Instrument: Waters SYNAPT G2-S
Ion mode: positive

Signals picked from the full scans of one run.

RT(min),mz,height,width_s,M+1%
6.78,409.188,3.9e3,56,-
6.78,405.184,3.5e3,45,-
6.78,304.096,3.4e3,47,-
6.78,236.168,2.9e3,25,-
6.78,274.028,2.4e3,36,-
6.78,325.096,1.7e3,9,-
6.78,206.581,1.6e3,25,-
6.78,262.063,1.4e3,19,-
6.82,187.088,2.6e3,38,-
6.82,398.216,2.2e3,13,-
6.82,547.755,2.1e3,27,-
6.82,171.149,1.8e3,185,-
6.82,291.089,1.6e3,21,-
6.82,186.069,1.5e3,19,-
6.82,293.046,1.3e3,23,-
6.85,361.175,4.0e3,45,-
6.85,448.177,3.5e3,38,-
6.85,251.058,2.6e3,38,-
6.85,433.170,2.6e3,36,-
6.85,360.182,2.5e3,34,-
6.85,443.127,2.4e3,40,-
6.85,196.092,2.2e3,25,-
6.85,370.122,1.9e3,32,-
6.85,397.135,1.9e3,30,-
6.85,167.993,1.8e3,29,-
6.85,443.174,1.4e3,19,-
6.88,427.163,4.4e3,51,-
6.88,729.351,3.7e3,19,-
6.88,345.188,3.0e3,26,-
6.88,380.188,2.6e3,40,-
6.88,305.105,2.1e3,32,-
6.88,851.268,1.9e3,26,-
6.88,766.316,1.8e3,8,-
6.92,386.136,3.7e3,47,-
6.92,920.414,2.6e3,23,-
6.92,898.433,1.9e3,38,-
6.95,349.200,3.7e3,21,-
6.95,407.182,3.2e3,14,-
6.95,775.367,3.1e3,12,-
6.99,425.163,3.5e3,47,-
6.99,849.269,3.0e3,32,-
6.99,784.333,2.7e3,21,-
6.99,848.264,2.2e3,23,-
7.02,801.303,4.1e3,32,-
7.02,313.179,2.9e3,43,-
7.02,1158.557,2.3e3,25,-
7.06,450.177,2.2e3,34,-
7.06,369.133,2.1e3,23,-
7.09,713.406,2.9e3,36,-
7.09,797.324,2.4e3,38,-
7.09,792.278,1.8e3,26,-
7.14,811.292,4.3e3,27,-
7.14,285.184,3.6e3,19,-
7.17,539.310,4.0e3,60,-
7.17,303.194,3.3e3,25,-
7.17,414.170,2.0e3,15,-
7.20,1171.532,4.6e3,43,68
7.20,806.270,3.7e3,29,-
7.20,677.387,3.6e3,47,-
7.20,1159.534,2.5e3,25,-
7.20,317.105,2.4e3,47,-
7.24,1176.534,4.1e3,38,-
7.24,810.289,3.1e3,32,-
7.24,577.259,2.4e3,11,-
7.27,1164.515,3.7e3,23,-
7.27,1135.558,3.5e3,34,-
7.27,1189.502,3.3e3,29,-
7.27,787.366,3.1e3,27,-
7.27,356.191,2.7e3,40,-
7.31,1173.536,4.6e3,49,-
7.31,793.383,4.4e3,38,-
7.31,765.320,4.0e3,43,-
7.31,730.424,3.5e3,36,-
7.31,317.308,3.4e3,32,-
7.31,769.365,2.9e3,51,-
7.34,747.397,4.6e3,43,-
7.38,389.171,3.9e3,38,-
7.41,317.369,4.7e3,21,-
7.41,375.665,4.6e3,25,-
7.41,317.398,4.5e3,15,-
7.41,376.246,4.5e3,19,-
7.41,179.106,4.4e3,40,-
7.41,821.306,4.3e3,34,-
7.41,317.629,4.3e3,28,-
7.41,300.180,4.1e3,21,-
7.41,165.127,3.9e3,30,-
7.41,281.166,3.6e3,27,-
7.41,1127.483,3.6e3,13,-
7.41,415.151,3.6e3,53,-
7.41,1175.530,3.4e3,43,-
7.41,1167.524,3.1e3,38,-
7.41,137.132,3.0e3,36,-
7.41,303.162,2.8e3,55,-
7.41,1133.562,2.7e3,25,-
7.46,163.075,4.6e3,40,-
7.46,192.080,4.6e3,27,-
7.46,93.070,4.5e3,34,-
7.46,158.071,4.5e3,23,-
7.46,231.174,4.4e3,32,-
7.46,241.158,4.1e3,27,-
7.46,318.190,4.1e3,25,-
7.46,177.163,3.9e3,32,-
7.46,747.310,3.9e3,56,-
7.46,261.184,3.6e3,15,-
7.46,193.085,3.2e3,34,-
7.49,1119.582,4.6e3,34,82
7.49,81.070,4.6e3,36,-
7.49,317.434,4.3e3,27,-
7.49,318.287,4.3e3,17,-
7.49,749.359,4.1e3,38,-
7.49,235.132,4.0e3,32,-
7.49,123.117,3.9e3,43,-
7.49,317.491,3.7e3,32,-
7.49,209.153,3.6e3,34,-
7.49,1154.551,3.5e3,34,-
7.52,786.354,4.2e3,29,-
7.52,317.678,3.7e3,17,-
7.52,709.372,3.1e3,21,-
7.56,780.347,4.4e3,55,-
7.56,765.319,3.5e3,10,-
7.56,1174.530,2.5e3,8,-
7.59,530.808,3.7e3,12,-
7.59,425.163,3.6e3,14,-
7.59,764.314,3.5e3,60,-
7.59,811.289,3.3e3,8,-
7.59,356.190,3.2e3,12,-
7.59,1069.591,2.6e3,8,-
7.59,355.698,2.5e3,8,-
7.59,1198.410,2.5e3,12,-
7.59,317.105,2.2e3,34,-
7.63,428.169,4.3e3,14,-
7.63,244.263,2.7e3,8,-
7.63,351.215,2.5e3,12,-
7.66,386.137,4.6e3,19,-
7.66,409.188,3.1e3,14,-
7.66,187.088,3.1e3,32,-
7.66,251.058,2.5e3,10,-
7.66,378.192,2.5e3,19,-
7.66,305.105,2.2e3,13,-
7.66,332.192,2.1e3,8,-
7.66,329.174,1.9e3,8,-
7.70,343.187,4.4e3,8,-
7.70,285.184,3.9e3,13,-
7.70,156.042,3.6e3,23,-
7.73,72.937,2.4e3,64,-
7.76,405.184,3.3e3,34,-
7.76,347.184,2.0e3,21,-
7.76,178.122,1.9e3,75,-
7.76,701.314,1.8e3,15,-
7.76,413.137,1.6e3,26,-
7.81,265.074,2.9e3,30,-
7.81,380.278,2.0e3,28,-
7.85,299.094,3.7e3,26,-
7.85,206.582,3.4e3,28,-
7.85,800.295,2.9e3,15,-
7.85,299.521,1.8e3,16,-
7.85,217.105,1.8e3,15,-
7.85,538.233,1.7e3,22,-
7.88,197.576,2.5e3,30,-
7.88,737.334,2.5e3,17,-
7.88,472.169,2.3e3,30,-
7.88,318.299,2.3e3,17,-
7.88,318.926,1.7e3,28,-
7.88,799.265,1.6e3,19,-
7.88,280.038,1.5e3,23,-
7.91,415.158,3.0e3,28,-
7.91,412.131,2.9e3,21,-
7.91,377.124,2.5e3,24,-
7.91,357.463,2.5e3,10,-
7.91,357.372,2.3e3,14,-
7.91,215.587,2.2e3,26,-
7.91,357.957,2.0e3,15,-
7.91,299.111,1.9e3,12,-
7.95,775.258,2.8e3,34,-
7.95,349.199,2.4e3,38,-
7.95,299.598,2.4e3,27,-
7.95,358.072,2.3e3,22,-
7.95,207.600,2.2e3,28,-
7.95,1019.556,2.1e3,17,-
7.95,537.731,2.0e3,19,-
7.95,335.056,1.7e3,21,-
7.95,414.132,1.6e3,21,-
7.95,260.032,1.6e3,19,-
7.95,357.482,1.4e3,12,-
7.98,299.245,4.6e3,22,50
7.98,299.355,4.5e3,17,-
7.98,388.177,4.3e3,26,-
7.98,396.182,3.5e3,28,-
7.98,379.126,3.3e3,26,-
7.98,760.296,3.0e3,19,-
7.98,299.455,2.9e3,12,-
7.98,299.773,2.9e3,12,-
7.98,751.342,2.7e3,21,-
7.98,300.181,2.5e3,22,-
7.98,299.471,2.3e3,25,-
7.98,380.207,2.3e3,22,-
7.98,328.195,2.3e3,16,-
7.98,1071.570,1.9e3,12,-
7.98,363.210,1.7e3,19,-
7.98,190.131,1.7e3,14,-
7.98,182.107,1.4e3,12,-
8.02,702.338,4.6e3,16,63
8.02,713.397,4.4e3,19,54
8.02,317.186,4.3e3,28,-
8.02,471.169,4.3e3,28,-
8.02,157.064,4.3e3,22,-
8.02,340.228,3.8e3,22,-
8.02,158.072,3.7e3,22,-
8.02,416.153,3.6e3,28,-
8.02,677.386,3.3e3,14,-
8.02,711.373,3.2e3,16,-
8.02,549.276,3.0e3,17,-
8.02,339.191,3.0e3,25,-
8.02,198.595,2.8e3,24,-
8.02,753.330,2.8e3,24,-
8.02,272.294,2.8e3,28,-
8.02,205.098,2.8e3,32,-
8.02,342.134,2.7e3,19,-
8.02,807.304,2.6e3,17,-
8.02,298.189,2.6e3,34,-
8.02,1033.571,2.5e3,14,-
8.02,192.081,2.5e3,22,-
8.02,362.177,2.5e3,28,-
8.02,299.749,2.4e3,16,-
8.02,1109.478,2.4e3,16,-
8.02,411.162,2.3e3,14,-
8.02,198.135,2.3e3,19,-
8.02,323.218,2.2e3,16,-
8.02,577.260,2.2e3,19,-
8.02,181.065,2.0e3,26,-
8.02,1080.522,1.9e3,14,-
8.02,200.115,1.8e3,14,-
8.02,97.065,1.8e3,16,-
8.02,299.785,1.7e3,16,-
8.02,209.132,1.7e3,19,-
8.02,216.587,1.7e3,11,-
8.02,123.080,1.6e3,12,-
8.05,403.151,4.2e3,26,-
8.05,395.134,3.1e3,38,-
8.05,299.828,3.0e3,15,-
8.05,679.163,2.9e3,16,-
8.05,738.358,2.9e3,13,-
8.05,172.169,2.8e3,21,-
8.05,301.109,2.4e3,24,-
8.05,661.153,2.3e3,19,-
8.05,750.332,2.2e3,14,-
8.05,258.278,2.0e3,15,-
8.05,471.054,2.0e3,26,-
8.05,169.077,1.9e3,24,-
8.05,1047.584,1.8e3,12,-
8.09,747.335,2.9e3,22,-
8.09,316.929,2.8e3,32,-
8.09,420.156,2.8e3,32,-
8.09,715.329,1.9e3,38,-
8.13,279.231,2.2e3,15,-
8.17,146.961,4.3e3,47,-
8.17,148.977,4.2e3,43,-
8.17,305.210,3.8e3,25,-
8.17,141.958,2.3e3,77,-
8.17,334.208,2.0e3,17,-
8.17,302.080,1.5e3,24,-
8.17,112.956,1.4e3,36,-
8.17,277.178,1.4e3,21,-
8.20,449.154,3.8e3,45,-
8.20,120.023,3.4e3,45,-
8.20,158.961,3.0e3,8,-
8.20,158.002,2.6e3,43,-
8.20,526.290,2.6e3,12,-
8.20,96.961,2.1e3,38,-
8.20,88.968,1.4e3,36,-
8.20,408.129,1.1e3,19,-
8.20,292.197,9.7e2,16,-
8.20,97.969,9.3e2,19,-
8.20,266.218,8.2e2,12,-
8.23,265.036,1.7e3,10,-
8.23,143.039,1.4e3,25,-
8.23,354.194,1.3e3,12,-
8.23,527.260,1.2e3,19,-
8.23,832.560,1.0e3,12,-
8.23,213.889,9.5e2,19,-
8.23,249.147,9.2e2,19,-
8.23,453.123,9.1e2,12,-
8.23,84.960,8.9e2,25,-
8.27,303.090,2.0e3,32,-
8.27,345.203,1.8e3,51,-
8.27,350.252,1.5e3,12,-
8.27,547.230,1.5e3,21,-
8.27,102.013,1.2e3,32,-
8.27,125.963,1.1e3,32,-
8.27,531.256,1.0e3,19,-
8.27,229.158,6.9e2,12,-
8.30,327.230,2.5e3,49,-
8.30,241.883,2.4e3,47,-
8.30,291.230,2.0e3,38,-
8.30,440.151,1.7e3,49,-
8.30,120.089,1.7e3,15,-
8.30,450.159,1.6e3,12,-
8.30,405.249,1.5e3,13,-
8.30,377.217,1.2e3,23,-
8.30,435.178,1.2e3,12,-
8.30,89.940,9.6e2,16,-
8.34,118.086,3.9e3,112,-
8.34,467.172,3.8e3,16,-
8.34,342.335,2.8e3,27,-
8.34,194.117,1.2e3,47,-
8.34,467.140,1.2e3,32,-
8.34,323.182,1.2e3,14,-
8.34,104.009,1.2e3,16,-
8.34,130.008,1.1e3,21,-
8.34,346.330,9.5e2,10,-
8.37,397.197,3.0e3,32,-
8.37,684.471,1.5e3,43,-
8.37,208.943,1.5e3,21,-
8.37,155.974,1.3e3,47,-
8.37,426.136,9.3e2,36,-
8.37,307.188,9.1e2,19,-
8.41,215.125,2.9e3,94,-
8.41,145.035,2.6e3,53,-
8.41,217.104,2.4e3,73,-
8.41,281.137,1.3e3,10,-
8.41,392.190,1.1e3,15,-
8.41,261.130,1.1e3,19,-
8.44,477.184,3.6e3,66,-
8.44,439.146,3.3e3,32,-
8.44,502.278,3.2e3,19,-
8.44,293.246,3.2e3,17,-
8.44,488.299,3.0e3,17,-
8.44,122.019,2.6e3,64,-
8.44,462.170,2.4e3,29,-
8.44,295.117,1.7e3,15,-
8.44,320.227,1.6e3,34,-
8.44,126.957,1.5e3,47,-
8.44,392.157,1.5e3,43,-
8.44,182.961,1.3e3,66,-
8.44,419.168,1.2e3,34,-
8.44,107.085,1.2e3,21,-
8.44,274.187,9.0e2,17,-
8.49,272.294,3.5e3,13,-
8.49,457.155,1.8e3,32,-
8.49,174.127,1.7e3,79,-
8.49,482.186,1.6e3,15,-
8.49,464.173,1.5e3,64,-
8.52,559.824,4.4e3,9,-
8.52,535.332,3.8e3,10,-
8.52,219.137,1.3e3,38,-
8.52,436.159,1.2e3,49,-
8.55,105.070,4.5e3,11,-
8.55,469.292,4.5e3,8,-
8.55,518.367,4.2e3,8,-
8.55,427.745,4.0e3,8,-
8.55,941.483,3.9e3,8,-
8.55,408.210,3.9e3,8,-
8.55,513.319,3.7e3,10,-
8.55,964.582,3.5e3,8,-
8.55,447.279,3.3e3,8,-
8.55,153.127,1.9e3,10,-
8.55,284.330,1.6e3,29,-
8.55,425.131,1.5e3,40,-
8.55,303.194,1.1e3,40,-
8.55,142.966,8.1e2,22,-
8.59,633.300,4.3e3,10,-
8.59,441.223,3.7e3,12,-
8.59,369.382,3.5e3,28,-
8.59,589.276,3.1e3,14,-
8.59,369.165,2.9e3,19,-
8.59,507.289,2.7e3,8,-
8.59,545.249,2.1e3,10,-
8.59,375.191,1.9e3,17,-
8.59,424.178,1.8e3,36,-
8.59,353.171,1.7e3,28,-
8.59,723.403,1.6e3,23,-
8.59,422.142,1.6e3,49,-
8.59,681.492,1.3e3,40,-
8.62,301.177,3.5e3,10,-
8.62,406.170,3.3e3,70,-
8.62,347.184,2.5e3,45,-
8.62,443.418,1.8e3,23,-
8.62,360.221,1.5e3,28,-
8.62,435.138,1.4e3,47,-
8.62,289.178,1.0e3,30,-
8.62,179.063,1.0e3,40,-
8.62,298.187,8.7e2,17,-
8.66,329.228,4.0e3,24,-
8.66,385.197,3.3e3,14,-
8.66,182.190,1.8e3,68,-
8.66,410.157,1.8e3,29,-
8.66,311.162,1.5e3,28,-
8.66,388.195,1.1e3,10,-
8.66,399.213,1.1e3,15,-
8.66,245.152,9.7e2,40,-
8.66,201.163,9.2e2,30,-
8.69,353.207,4.7e3,8,-
8.69,455.238,3.0e3,19,31
8.69,326.377,2.4e3,27,-
8.69,186.185,2.2e3,22,-
8.69,237.145,1.9e3,17,-
8.69,683.969,1.9e3,43,-
8.69,273.220,1.7e3,40,-
8.69,686.446,1.4e3,8,-
8.73,372.221,4.5e3,17,-
